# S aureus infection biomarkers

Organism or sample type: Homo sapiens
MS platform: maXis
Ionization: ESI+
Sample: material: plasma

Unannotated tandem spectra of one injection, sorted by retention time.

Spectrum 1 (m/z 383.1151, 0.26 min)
m/z (Th), Abund
80.9489, 124
120.0012, 53
134.0182, 92
135.0021, 279
136.0504, 72
140.9021, 57
148.9609, 72
150.0110, 42
160.0385, 40
164.9298, 46
176.0389, 105
186.9123, 41
191.0372, 123
192.0111, 39
196.8579, 53
199.9929, 69
203.0520, 999
204.0612, 144
214.0067, 69
221.0618, 62
229.9850, 53

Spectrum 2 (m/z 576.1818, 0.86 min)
m/z (Th), Abund
121.0272, 532
122.0304, 48
146.0596, 159
159.0848, 35
188.0692, 999
189.0730, 84
196.0590, 519
197.0619, 38
205.0972, 121

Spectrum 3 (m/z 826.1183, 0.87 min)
m/z (Th), Abund
146.0583, 48
188.0690, 487
189.0711, 41
205.0964, 111
206.0989, 21
622.0275, 999
623.0317, 130
624.0367, 22

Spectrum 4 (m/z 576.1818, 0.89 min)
m/z (Th), Abund
118.0604, 20
121.0271, 588
122.0269, 36
146.0576, 109
159.0923, 31
188.0695, 999
189.0739, 140
196.0594, 606
197.0639, 60
205.0957, 136
206.0952, 29

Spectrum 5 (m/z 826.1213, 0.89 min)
m/z (Th), Abund
146.0591, 31
188.0692, 436
189.0725, 53
205.0967, 82
622.0294, 999
623.0316, 142
624.0333, 27

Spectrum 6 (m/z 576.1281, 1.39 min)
m/z (Th), Abund
84.0438, 30
105.0340, 92
174.0205, 78
192.0332, 129
193.0360, 31
210.0419, 223
211.0463, 51
218.0090, 130
224.0297, 55
227.9966, 29
228.0492, 185
236.0220, 198
254.0316, 999
255.0367, 34
272.0429, 156
273.0516, 62
327.1027, 160
328.0984, 30
345.1169, 55
353.0747, 33
358.0550, 41
371.0958, 50
397.0681, 107
415.0784, 203
416.0883, 32
419.0474, 34
435.0182, 41

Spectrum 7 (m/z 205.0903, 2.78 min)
m/z (Th), Abund
82.9791, 69
84.9585, 52
98.9739, 85
100.9885, 565
112.9904, 50
118.9997, 233
126.0415, 47
127.0038, 47
137.0112, 217
139.0495, 103
142.9994, 92
145.0156, 747
155.0196, 124
161.0089, 124
161.0623, 237
163.0245, 999
165.0256, 47
167.0177, 74
175.0272, 57
177.0355, 65
179.0259, 72
181.0363, 653
183.0316, 53
185.0334, 73
189.0416, 664
190.0373, 61
193.0327, 46
203.0583, 49

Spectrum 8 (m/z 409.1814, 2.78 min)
m/z (Th), Abund
349.1821, 406
350.1855, 85
407.1869, 999

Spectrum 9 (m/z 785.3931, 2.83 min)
m/z (Th), Abund
84.0786, 338
102.0514, 150
129.1001, 999
159.0801, 149
183.1461, 292
187.0698, 222
191.0823, 139
198.1194, 196
212.1039, 145
216.1371, 213
217.0836, 145
226.1198, 175
240.1318, 257
241.1035, 139
258.1062, 338
313.1890, 261
369.1497, 143
369.1789, 367
465.2070, 461
466.1968, 400
483.2174, 800
484.2198, 236
563.2526, 151
619.2992, 217
656.3641, 161
665.3642, 317
693.3575, 523
785.3865, 331

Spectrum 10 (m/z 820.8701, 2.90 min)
m/z (Th), Abund
102.0527, 148
120.0788, 372
129.0993, 198
145.0934, 122
173.0913, 713
173.1279, 255
183.1107, 123
187.0701, 999
201.0848, 662
201.1219, 279
205.0809, 661
231.0963, 320
241.0810, 151
249.1189, 115
258.1052, 130
259.0949, 121
276.1170, 287
284.1600, 492
288.1328, 163
302.1324, 355
302.1685, 132
306.1474, 119
342.1246, 131
377.1656, 490
599.2686, 117
617.2739, 134
713.3083, 121
731.3229, 116

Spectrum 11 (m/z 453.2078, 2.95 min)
m/z (Th), Abund
393.2080, 371
394.2118, 85
451.2142, 999
453.2113, 278

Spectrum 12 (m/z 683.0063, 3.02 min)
m/z (Th), Abund
110.0688, 168
121.0267, 135
126.0528, 244
129.1004, 146
138.0524, 402
144.0650, 250
166.0508, 122
167.0339, 131
168.0619, 150
179.0308, 124
186.0747, 431
186.1221, 118
197.0422, 412
204.0841, 311
214.0732, 192
215.0536, 144
232.0818, 121
256.0779, 146
274.0907, 999
275.0933, 169
290.1574, 128
292.1031, 147
298.1752, 126
308.1355, 108
308.1662, 196
483.2938, 129
496.2562, 145
622.0309, 205

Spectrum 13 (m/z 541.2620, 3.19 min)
m/z (Th), Abund
145.0571, 10
169.1320, 10
182.0820, 13
203.0753, 10
211.0695, 13
229.0815, 10
324.0865, 11
415.1780, 10
481.2632, 55
482.2724, 22
539.0911, 11
539.2669, 216
541.2626, 999

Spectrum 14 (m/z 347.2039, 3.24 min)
m/z (Th), Abund
118.0854, 95
129.0682, 42
138.0961, 32
151.0728, 27
155.0833, 142
156.0882, 101
157.0994, 31
171.0826, 66
173.0972, 32
183.0642, 25
201.0887, 220
217.0029, 25
229.0424, 34
229.0837, 742
230.0877, 149
347.2027, 999

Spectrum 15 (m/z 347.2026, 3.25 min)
m/z (Th), Abund
103.0504, 34
118.0880, 62
127.0758, 53
153.0709, 40
155.0841, 118
156.0900, 82
157.1006, 68
169.0637, 30
183.0848, 44
184.0967, 31
191.0282, 26
201.0675, 26
201.0915, 125
229.0848, 999
230.0630, 30
230.0875, 77
327.1953, 29
347.2027, 857

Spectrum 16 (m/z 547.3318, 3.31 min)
m/z (Th), Abund
89.0586, 445
90.0514, 55
129.1015, 125
133.0831, 999
134.0880, 115
177.1092, 112
178.1117, 67
184.1076, 44
209.0959, 52
213.0588, 41
221.1354, 43
247.0876, 49
271.0413, 40
318.9216, 38

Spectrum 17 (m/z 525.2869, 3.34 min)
m/z (Th), Abund
120.0688, 16
129.1012, 111
157.0667, 16
171.1167, 15
175.1237, 18
184.1047, 15
200.1346, 20
213.0842, 23
215.1418, 20
229.0576, 16
231.0971, 24
236.1067, 16
265.0847, 19
268.1653, 16
281.1634, 17
464.2256, 15
488.2262, 17
525.2888, 999

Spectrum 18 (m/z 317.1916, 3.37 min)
m/z (Th), Abund
119.0018, 91
137.0090, 95
139.0574, 89
145.0149, 158
161.0692, 99
163.0265, 400
181.0363, 384
183.0750, 91
189.0391, 601
195.0534, 84
207.0538, 834
209.0586, 69
211.0460, 102
225.0591, 115
227.1061, 68
233.0679, 744
234.0709, 92
240.1089, 78
251.0786, 881
252.0850, 93
271.1301, 68
277.0972, 758
278.0989, 107
293.1458, 99
303.1100, 126
315.1564, 318
315.6664, 63
317.1939, 999

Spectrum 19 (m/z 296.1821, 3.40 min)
m/z (Th), Abund
128.0606, 87
129.0685, 37
143.0842, 133
152.0605, 34
153.0681, 111
154.0722, 21
171.0791, 999
172.0812, 118
181.0750, 41
251.0371, 40

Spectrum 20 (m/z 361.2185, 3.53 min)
m/z (Th), Abund
91.0522, 22
120.0084, 18
133.0845, 58
145.0167, 32
161.0605, 24
163.0262, 34
174.0727, 25
181.0376, 19
189.0412, 45
201.0893, 25
207.0551, 148
225.1689, 20
229.0854, 41
233.0679, 93
240.1101, 26
251.0792, 227
252.0876, 22
262.1187, 25
277.0958, 128
278.1035, 24
284.1431, 24
295.0089, 18
321.1199, 61
337.1593, 25
347.1353, 29
359.1805, 143
359.6829, 50
361.2194, 999

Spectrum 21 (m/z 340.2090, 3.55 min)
m/z (Th), Abund
89.0579, 63
103.0508, 55
133.0842, 81
163.0332, 81
165.0481, 66
165.0719, 57
171.0789, 999
172.0845, 186
207.0530, 70
251.0382, 126
261.0490, 137

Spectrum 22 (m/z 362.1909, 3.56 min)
m/z (Th), Abund
117.0633, 45
127.0372, 42
132.1005, 72
141.0640, 77
155.0828, 259
156.0898, 70
157.0988, 85
171.0741, 54
201.0919, 150
202.0927, 48
227.1120, 43
229.0838, 999
230.0914, 214
252.0800, 62
267.1673, 52
277.0988, 52
359.6832, 73

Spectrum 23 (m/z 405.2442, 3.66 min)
m/z (Th), Abund
89.0572, 18
97.0511, 12
128.0458, 11
133.0882, 21
161.0685, 12
167.0219, 13
173.0928, 12
174.0717, 15
181.0357, 12
187.0600, 11
189.0428, 22
196.0786, 11
197.0651, 12
207.0511, 38
218.0884, 12
233.0742, 29
234.0170, 12
240.1125, 14
251.0780, 47
252.0847, 17
277.0897, 22
321.1231, 29
339.2277, 19
375.1175, 11
381.6961, 11
403.2219, 61
403.7172, 22
405.2446, 999

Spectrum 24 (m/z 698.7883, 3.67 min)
m/z (Th), Abund
120.0788, 999
121.0839, 71
159.0741, 60
177.0849, 830
178.0900, 87
205.0959, 55
207.1101, 203
214.1167, 58
217.0979, 70
230.0765, 128
235.1079, 252
240.1337, 259
244.0915, 131
268.1277, 101
306.1445, 72
324.1557, 138
327.0921, 67
337.1501, 124
344.1170, 77
373.1305, 62
382.1677, 140
430.1564, 54
497.1980, 217
498.1999, 66
566.2191, 52
594.2213, 56
611.2416, 91
612.2466, 56

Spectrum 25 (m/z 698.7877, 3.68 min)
m/z (Th), Abund
120.0791, 999
121.0816, 109
159.0771, 101
177.0853, 789
178.0918, 61
207.1127, 134
214.1203, 53
217.0938, 46
230.0762, 163
235.1084, 226
240.1331, 151
244.0914, 71
268.1298, 50
298.0991, 66
306.1449, 82
324.1568, 101
327.0928, 49
337.1512, 178
344.1189, 64
354.1766, 50
382.1720, 159
383.1769, 58
430.1641, 58
497.2000, 207
498.1982, 64
566.2232, 70
611.2365, 78
612.2267, 51

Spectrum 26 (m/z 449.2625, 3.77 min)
m/z (Th), Abund
119.0775, 59
121.1001, 63
131.0824, 64
143.0817, 93
145.0979, 219
147.1155, 234
157.0979, 73
159.1165, 178
161.1290, 215
171.1176, 65
173.1305, 309
177.1141, 72
185.1294, 78
187.1483, 155
189.0443, 71
199.1450, 78
207.0323, 54
213.1617, 75
235.0453, 56
244.1183, 84
255.1737, 66
255.2085, 999
256.2198, 162
287.0600, 60
295.1905, 56
447.2260, 79
447.2621, 124

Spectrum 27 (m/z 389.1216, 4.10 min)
m/z (Th), Abund
85.0286, 40
149.0184, 33
154.0753, 24
155.0867, 25
157.0986, 49
170.0705, 181
171.0734, 34
178.9994, 57
185.0952, 999
186.0983, 94
197.0165, 58
215.0243, 35
233.0307, 42
315.0797, 33
387.1873, 30

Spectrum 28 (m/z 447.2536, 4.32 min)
m/z (Th), Abund
102.0880, 43
131.0888, 51
133.0970, 40
147.0745, 46
147.1193, 67
185.1004, 72
201.1609, 71
207.1114, 45
221.0504, 83
239.0576, 116
240.0606, 39
255.2119, 38
329.1817, 90
387.2380, 381
388.2378, 103
447.2546, 999

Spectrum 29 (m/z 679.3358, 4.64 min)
m/z (Th), Abund
124.0769, 79
166.0859, 88
167.0891, 41
192.1013, 999
193.1026, 105
194.1157, 51
204.1006, 88
209.0919, 32
220.0961, 62
264.0868, 159
265.0883, 37
266.1010, 175
301.1550, 162
302.1624, 54
317.1856, 84
327.1648, 72
343.1662, 154
357.1791, 71
367.1621, 57
385.1830, 33
389.1698, 139
390.1739, 31
429.1659, 91
492.2470, 153
494.2708, 36
518.2247, 34
536.2299, 36
554.2430, 67

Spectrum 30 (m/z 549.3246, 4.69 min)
m/z (Th), Abund
120.0782, 74
184.0694, 57
212.0926, 53
281.2282, 54
489.3049, 177
490.3114, 72
549.3223, 999

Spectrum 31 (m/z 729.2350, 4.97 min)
m/z (Th), Abund
269.0470, 77
275.0574, 32
278.0442, 35
287.0595, 44
305.0676, 63
323.0790, 494
324.0832, 76
341.0922, 27
499.1417, 439
500.1447, 154
501.1487, 24
517.1519, 999
518.1561, 291
519.1539, 56
540.1678, 25

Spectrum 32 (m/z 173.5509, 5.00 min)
m/z (Th), Abund
110.9719, 128
115.0110, 41
115.0264, 66
115.0533, 999
128.0605, 230
128.9838, 35
129.0667, 160
139.0495, 71
140.0540, 37
141.0681, 329
142.0758, 176
143.0482, 258
146.9957, 106
152.0638, 203
153.0660, 310
154.0764, 215
155.0445, 70
155.0845, 83
157.0585, 39
158.0402, 41
158.0719, 872
165.0044, 81
168.0523, 51
169.0644, 360
170.0700, 385
171.0780, 105

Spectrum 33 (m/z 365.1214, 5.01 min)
m/z (Th), Abund
153.0700, 26
154.0717, 33
158.0712, 165
159.0761, 40
168.0504, 25
170.0682, 35
183.0799, 32
184.0865, 59
185.0947, 999
186.0994, 148
187.1017, 31
230.9901, 21
231.0991, 30
233.1864, 38
241.0357, 27
259.0752, 32
260.0369, 31
261.0450, 23
274.0558, 22
275.0590, 46
277.0723, 20
278.0491, 53
279.0502, 24
283.0513, 22
289.0896, 24
323.0800, 110

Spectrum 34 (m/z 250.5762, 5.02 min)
m/z (Th), Abund
115.0451, 45
116.0625, 38
141.0687, 41
142.0750, 73
143.0485, 79
144.0547, 43
152.0620, 43
153.0680, 130
154.0773, 183
155.0834, 94
158.0709, 255
168.0540, 45
169.0640, 78
170.0728, 714
171.0743, 62
181.0757, 50
185.0942, 999
186.0978, 219
193.1944, 33
234.0153, 45
239.0403, 30
241.0150, 37

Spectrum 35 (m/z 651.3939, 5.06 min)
m/z (Th), Abund
83.0411, 40
120.0811, 90
135.1178, 50
174.0965, 43
192.1011, 253
194.1201, 60
201.1603, 51
207.1167, 43
216.0909, 50
218.1145, 151
219.1329, 46
234.1101, 999
235.1176, 159
236.1229, 189
285.1158, 48
301.1141, 43
301.1474, 44
310.1682, 44
341.1912, 43
343.1685, 55
359.1955, 150
381.1771, 113
472.2554, 44
506.2602, 55
510.2788, 39
591.3756, 73
651.3896, 866

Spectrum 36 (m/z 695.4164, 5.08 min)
m/z (Th), Abund
102.0508, 85
116.0329, 55
120.0673, 67
187.0822, 53
192.0971, 209
194.1218, 101
200.1053, 56
206.1131, 138
234.1180, 59
235.1084, 88
259.1356, 61
299.1362, 59
343.1634, 61
389.1793, 68
429.1915, 57
444.1752, 126
506.2551, 69
635.4110, 63
695.4159, 999

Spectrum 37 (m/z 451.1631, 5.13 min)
m/z (Th), Abund
107.0824, 57
117.0074, 177
135.0140, 50
147.0201, 155
147.1121, 65
165.0305, 267
175.0141, 719
181.0241, 192
227.0457, 117
231.0766, 210
257.0527, 49
275.0687, 122
283.1066, 84
313.1200, 101
321.0305, 67
331.1296, 999
332.1302, 159
339.0419, 77
347.0782, 86
369.1732, 50
377.0910, 319
378.0953, 44
387.1985, 235
395.0574, 53
395.1003, 276
433.1096, 50
433.1569, 226
451.1630, 56

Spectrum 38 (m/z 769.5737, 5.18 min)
m/z (Th), Abund
102.0506, 129
110.0694, 226
120.0796, 537
121.0819, 87
129.1008, 239
130.0620, 131
136.0776, 140
143.0714, 73
144.0810, 90
145.0515, 72
159.0668, 80
159.0900, 432
162.0945, 67
171.1052, 81
187.0717, 187
199.1079, 109
207.1112, 999
208.1161, 78
212.0970, 82
216.0965, 73
226.1208, 66
227.0602, 67
235.1080, 237
240.1349, 112
258.1147, 80
310.1726, 137
355.1961, 69
767.4749, 186

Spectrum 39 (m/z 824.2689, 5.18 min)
m/z (Th), Abund
103.0525, 69
110.0706, 141
120.0785, 637
121.0844, 127
129.0983, 146
130.0590, 68
136.0735, 81
159.0896, 189
187.0691, 62
199.0766, 57
201.0886, 87
207.1121, 999
208.1157, 96
226.1116, 60
227.0983, 70
233.1638, 74
235.1046, 460
240.1378, 83
258.1031, 70
267.1446, 77
298.1046, 59
300.1628, 65
310.1765, 123
315.1278, 71
355.1978, 57
364.1630, 73
382.1824, 62
383.1729, 71

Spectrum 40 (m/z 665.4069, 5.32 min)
m/z (Th), Abund
104.0779, 44
129.1004, 113
186.0782, 57
187.1043, 82
187.1415, 65
203.1764, 47
213.0881, 79
234.1143, 74
236.1255, 82
250.1456, 111
299.1407, 55
313.1357, 77
330.1043, 46
359.2049, 45
385.0262, 44
622.0249, 127
665.4100, 999

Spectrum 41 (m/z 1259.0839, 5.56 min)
m/z (Th), Abund
120.0794, 166
129.0997, 49
130.0496, 48
136.0737, 139
147.0766, 107
169.0945, 65
212.0950, 65
229.1159, 45
230.1144, 53
231.0997, 60
248.1190, 255
249.1232, 57
270.1421, 122
286.1419, 42
288.1554, 42
379.1633, 45
383.1912, 42
398.2019, 86
416.2149, 999
417.2118, 160
418.2123, 39
440.2160, 178
526.2622, 56
544.2798, 49
594.7523, 43
702.3466, 71
858.3346, 41
944.4622, 37

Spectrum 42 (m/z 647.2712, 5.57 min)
m/z (Th), Abund
115.0394, 31
190.0843, 75
205.0964, 78
207.1127, 32
229.0960, 30
255.1115, 114
271.1091, 28
271.1422, 43
273.1215, 35
283.1051, 29
285.1223, 65
286.1310, 70
299.1374, 999
300.1408, 187
301.1167, 70
301.1443, 46
302.1181, 27
326.1272, 34
327.1341, 92
328.1346, 29
329.1479, 50
331.1234, 30
413.1681, 46
441.1642, 123
442.1679, 37
443.1791, 96
444.1846, 25
647.2722, 230

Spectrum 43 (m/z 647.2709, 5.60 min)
m/z (Th), Abund
115.0358, 29
190.0849, 66
205.0947, 63
207.1117, 27
229.0947, 31
255.1116, 91
271.1063, 49
271.1402, 25
283.1078, 31
284.1093, 21
285.1194, 46
286.1322, 60
287.1342, 26
299.1370, 999
300.1413, 191
301.1154, 115
303.1313, 24
326.1219, 34
327.1339, 104
329.1473, 44
331.1273, 49
411.1543, 26
413.1704, 43
441.1647, 93
442.1638, 40
443.1781, 116
515.2271, 32
647.2716, 160

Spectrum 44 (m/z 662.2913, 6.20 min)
m/z (Th), Abund
115.0369, 31
184.0734, 106
190.0876, 90
205.0987, 64
207.1115, 29
229.0956, 27
255.1124, 140
271.1122, 29
299.1060, 35
299.1397, 36
300.1105, 41
300.1463, 47
313.1549, 999
314.1582, 236
315.1334, 84
329.1430, 35
331.1293, 41
340.1365, 53
341.1500, 100
423.1638, 50
425.1691, 26
427.1867, 44
455.1834, 144
456.1860, 36
457.1949, 107
458.2044, 44
529.2471, 34
662.2842, 99

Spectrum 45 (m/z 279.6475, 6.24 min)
m/z (Th), Abund
86.0935, 90
98.9817, 162
104.1059, 235
110.9754, 112
112.9893, 120
118.9172, 139
124.9976, 559
131.0008, 88
136.9268, 225
146.9974, 64
149.0116, 111
154.9391, 107
162.9436, 77
172.9499, 258
179.0251, 60
180.9499, 76
181.0244, 148
184.0711, 999
185.0729, 97
190.9667, 96
192.9553, 74
198.9669, 152
214.9696, 72
216.9771, 422
228.9767, 98
240.0957, 176
241.1115, 95
258.0430, 62

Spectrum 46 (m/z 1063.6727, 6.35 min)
m/z (Th), Abund
104.1055, 229
184.0720, 444
185.0745, 24
483.2473, 50
502.3297, 50
520.3391, 999
521.3425, 256
522.3452, 45
526.3287, 45
542.3214, 106
543.3245, 31
544.3395, 944
545.3427, 259
546.3450, 44
1063.6747, 179

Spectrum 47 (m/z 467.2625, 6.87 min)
m/z (Th), Abund
97.1011, 48
184.0718, 95
319.1967, 59
334.1673, 59
339.2284, 43
343.1883, 51
347.1852, 49
409.1828, 115
410.1923, 48
411.1909, 77
421.2597, 58
465.2473, 999
467.2622, 948

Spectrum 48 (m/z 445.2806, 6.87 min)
m/z (Th), Abund
121.0652, 81
123.0455, 58
123.0800, 119
141.0524, 91
147.0427, 59
149.0586, 410
151.0382, 269
151.0740, 156
152.0782, 63
165.0560, 74
167.0683, 228
169.0477, 212
179.0347, 931
179.0678, 105
180.0369, 82
193.0498, 257
195.0658, 726
196.0685, 56
197.0768, 55
211.0594, 108
213.0781, 101
221.0439, 999
222.0477, 157
223.0590, 333
224.0662, 64
239.0538, 165
241.0723, 101
337.2037, 88

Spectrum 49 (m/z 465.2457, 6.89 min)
m/z (Th), Abund
95.0870, 26
121.0667, 25
151.0754, 28
169.0474, 30
169.0838, 26
184.0718, 48
195.0659, 34
215.1429, 25
221.0486, 26
241.0703, 33
292.2993, 37
297.1300, 27
337.2085, 28
358.1986, 28
391.1786, 40
409.1260, 32
409.1826, 96
410.1855, 28
411.1935, 46
465.2454, 999

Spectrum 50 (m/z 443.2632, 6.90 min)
m/z (Th), Abund
121.0633, 23
123.0451, 46
137.0562, 22
139.0750, 35
141.0549, 40
147.0440, 41
149.0612, 70
151.0398, 236
151.0772, 106
167.0689, 58
169.0490, 47
179.0331, 999
180.0378, 87
181.0333, 23
184.0742, 80
193.0487, 168
195.0650, 143
196.0708, 25
211.0617, 143
221.0448, 855
222.0461, 56
223.0625, 30
239.0517, 33
241.0667, 34
249.1080, 26
295.1215, 34
331.2207, 24
337.2049, 78

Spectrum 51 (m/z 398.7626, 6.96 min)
m/z (Th), Abund
123.0444, 50
124.9999, 164
127.0126, 49
133.9702, 94
137.0583, 66
163.0160, 133
165.0335, 51
166.0599, 70
184.0731, 273
199.0651, 49
216.9824, 88
245.0888, 64
253.1094, 49
264.2772, 49
283.2627, 58
313.2067, 127
319.1922, 417
320.1984, 140
321.2079, 92
331.2183, 119
332.2211, 72
337.2070, 999
338.1733, 59
338.2120, 164
339.2154, 142
340.2291, 62
355.2152, 86
359.1961, 49
